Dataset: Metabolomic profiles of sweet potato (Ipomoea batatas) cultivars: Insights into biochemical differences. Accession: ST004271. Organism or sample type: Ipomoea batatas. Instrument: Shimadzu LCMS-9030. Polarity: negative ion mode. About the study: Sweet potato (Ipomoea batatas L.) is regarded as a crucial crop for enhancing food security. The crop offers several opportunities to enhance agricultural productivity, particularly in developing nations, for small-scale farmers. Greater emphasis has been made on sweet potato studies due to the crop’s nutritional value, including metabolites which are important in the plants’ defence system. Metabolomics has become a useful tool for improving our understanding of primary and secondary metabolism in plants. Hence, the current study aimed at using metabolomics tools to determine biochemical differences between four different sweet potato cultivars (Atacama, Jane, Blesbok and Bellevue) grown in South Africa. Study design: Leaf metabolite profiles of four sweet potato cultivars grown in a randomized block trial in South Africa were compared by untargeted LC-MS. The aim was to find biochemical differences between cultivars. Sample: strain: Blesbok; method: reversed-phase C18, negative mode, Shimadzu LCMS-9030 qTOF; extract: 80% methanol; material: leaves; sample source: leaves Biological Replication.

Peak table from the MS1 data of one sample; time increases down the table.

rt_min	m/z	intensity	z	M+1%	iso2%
3.30	353.6961	1.4e3	-	-	-
3.30	437.0424	1.4e3	-	-	-
3.30	353.9561	1.2e3	-	-	-
3.31	453.0125	1.3e3	-	-	-
3.31	708.6121	1.0e3	-	-	-
3.31	353.2207	3.5e3	-	-	-
3.31	708.4845	1.0e3	-	-	-
3.32	376.0737	1.9e3	-	-	-
3.32	353.6703	1.0e3	-	-	-
3.32	443.0581	2.2e3	-	-	-
3.32	367.1040	1.3e3	-	-	-
3.32	413.0445	1.2e3	-	-	-
3.33	449.0851	9.6e2	-	-	-
3.33	708.3760	1.1e3	-	-	-
3.33	353.6490	1.0e3	-	-	-
3.33	411.0470	3.0e3	1	25	-
3.34	467.1239	1.8e3	-	-	-
3.34	423.0813	9.4e2	-	-	-
3.34	416.0842	1.3e3	-	-	-
3.36	353.2955	1.3e3	-	-	-
3.36	665.1740	1.2e3	-	-	-
3.37	191.0170	2.3e3	-	-	-
3.37	492.1517	3.1e3	1	31	-
3.37	449.0805	1.0e3	-	-	-
3.37	587.1451	1.0e3	-	-	-
3.38	511.1467	1.8e3	-	-	-
3.38	820.2740	1.0e3	-	-	-
3.39	383.0990	1.5e3	-	-	-
3.39	797.2882	1.2e3	-	-	-
3.39	511.1807	2.8e3	1	31	-
3.39	411.1277	1.7e3	-	-	-
3.39	398.1104	1.2e3	-	-	-
3.40	819.2715	2.2e3	-	-	-
3.40	509.1306	1.8e3	-	-	-
3.40	717.1664	1.3e3	-	-	-
3.40	281.0701	9.6e2	-	-	-
3.40	604.1683	3.1e3	1	38	-
3.40	428.0919	1.3e3	-	-	-
3.40	329.0907	1.3e3	-	-	-
3.41	695.1838	3.5e3	1	40	-
3.41	813.2472	9.3e2	-	-	-
3.41	478.1576	2.2e3	1	37	-
3.41	409.0761	1.7e3	-	-	-
3.41	431.2154	1.3e3	-	-	-
3.41	545.1513	1.1e3	-	-	-
3.41	337.0930	9.4e2	-	-	-
3.42	342.0917	2.8e3	-	-	-
3.42	460.1550	1.6e3	-	-	-
3.42	346.1149	1.1e3	-	-	-
3.42	385.1150	2.1e3	-	-	-
3.43	206.0822	2.8e3	1	17	-
3.43	357.1192	1.9e3	-	-	-
3.43	473.1309	1.3e3	-	-	-
3.43	515.1384	1.4e3	-	-	-
3.44	353.2006	3.1e3	-	-	-
3.44	737.1949	1.8e3	-	-	-
3.44	409.1723	1.1e3	-	-	-
3.44	315.1082	9.2e2	-	-	-
3.44	293.0862	1.5e3	-	-	-
3.44	711.1587	1.5e3	1	49	-
3.44	399.0385	1.3e3	-	-	-
3.45	300.1088	1.0e3	-	-	-
3.45	413.1671	1.3e3	-	-	-
3.45	289.0720	1.0e3	-	-	-
3.45	391.0646	9.8e2	-	-	-
3.45	423.0930	1.1e3	-	-	-
3.46	549.1268	1.3e3	-	-	-
3.46	499.1111	1.1e3	-	-	-
3.46	207.0512	9.1e2	-	-	-
3.46	466.0205	1.1e3	-	-	-
3.46	370.0869	2.2e3	-	-	-
3.46	439.0893	1.1e3	-	-	-
3.47	663.1414	2.1e3	-	-	-
3.47	371.0970	1.3e3	-	-	-
3.47	447.1876	1.2e3	-	-	-
3.48	705.1125	9.3e2	-	-	-
3.48	393.1773	9.3e2	-	-	-
3.49	515.1209	2.1e3	-	-	-
3.49	441.1614	1.9e3	-	-	-
3.49	305.5254	1.6e3	-	-	-
3.49	662.1314	1.3e3	-	-	-
3.49	821.1987	9.6e2	1	67	-
3.50	635.1306	2.6e3	1	51	-
3.50	841.2120	2.2e3	-	-	-
3.50	305.6192	1.4e3	-	-	-
3.50	363.0760	2.7e3	1	24	-
3.50	625.1428	2.4e3	-	-	-
3.50	305.4137	1.6e3	-	-	-
3.50	306.3203	1.5e3	-	-	-
3.50	655.1128	1.3e3	-	-	-
3.50	665.0675	9.3e2	-	-	-
3.50	923.2289	2.8e3	-	-	-
3.50	306.3432	1.2e3	-	-	-
3.50	305.8876	9.7e2	1	33	-
3.51	861.1907	1.7e3	1	52	-
3.51	305.5028	1.3e3	-	-	-
3.51	306.2197	1.2e3	-	-	-
3.51	305.4391	2.2e3	-	-	-
3.51	306.1986	1.8e3	-	-	-
3.51	305.3504	1.7e3	3	68	-
